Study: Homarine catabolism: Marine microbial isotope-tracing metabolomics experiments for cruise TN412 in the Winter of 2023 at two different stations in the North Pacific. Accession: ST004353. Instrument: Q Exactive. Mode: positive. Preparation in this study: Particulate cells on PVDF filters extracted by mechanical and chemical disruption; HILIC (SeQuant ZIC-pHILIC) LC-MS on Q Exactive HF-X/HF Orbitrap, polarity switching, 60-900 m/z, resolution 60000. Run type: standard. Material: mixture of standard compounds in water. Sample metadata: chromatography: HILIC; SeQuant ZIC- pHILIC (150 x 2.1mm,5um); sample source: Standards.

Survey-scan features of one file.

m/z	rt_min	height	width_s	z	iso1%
332.186	5.71	3.5e4	6	-	-
213.094	5.71	3.1e4	12	-	-
132.102	5.71	3.0e4	30	-	-
166.975	5.71	2.9e4	33	-	-
242.223	5.71	2.6e4	22	-	-
302.305	5.72	2.6e4	6	-	-
85.077	5.74	2.2e5	4	-	-
69.045	5.74	2.9e4	52	-	-
234.918	5.75	3.9e4	22	-	-
135.102	5.75	2.7e4	27	-	-
104.107	5.77	2.7e4	8	-	-
115.095	5.78	4.5e4	85	-	-
420.146	5.78	3.5e4	50	-	-
474.201	5.80	4.7e4	24	-	-
399.109	5.80	3.8e4	25	-	-
172.097	5.81	2.8e4	32	-	-
85.077	5.83	2.5e5	4	-	-
112.087	5.83	1.9e5	16	-	-
112.051	5.83	4.0e4	5	-	-
257.150	5.83	3.3e4	35	-	-
97.040	5.83	2.9e4	26	-	-
445.165	5.84	4.3e4	26	-	-
612.092	5.84	3.3e4	17	-	-
244.191	5.84	2.9e4	7	-	-
157.170	5.84	2.4e4	28	-	-
160.023	5.86	2.4e4	18	-	-
357.040	5.87	2.5e4	14	-	-
423.084	5.89	9.7e4	25	-	-
190.014	5.90	2.0e5	20	-	-
379.022	5.90	9.1e4	17	-	-
317.961	5.90	4.6e4	31	-	-
401.102	5.90	4.2e4	24	-	-
288.290	5.90	3.4e4	9	-	-
384.403	5.90	2.9e4	9	-	-
169.122	5.90	2.6e4	8	-	-
316.285	5.90	2.6e4	10	-	-
262.144	5.90	2.5e4	25	-	-
340.268	5.90	2.4e4	15	-	-
108.081	5.92	3.1e4	21	-	-
139.123	5.92	2.9e4	19	-	-
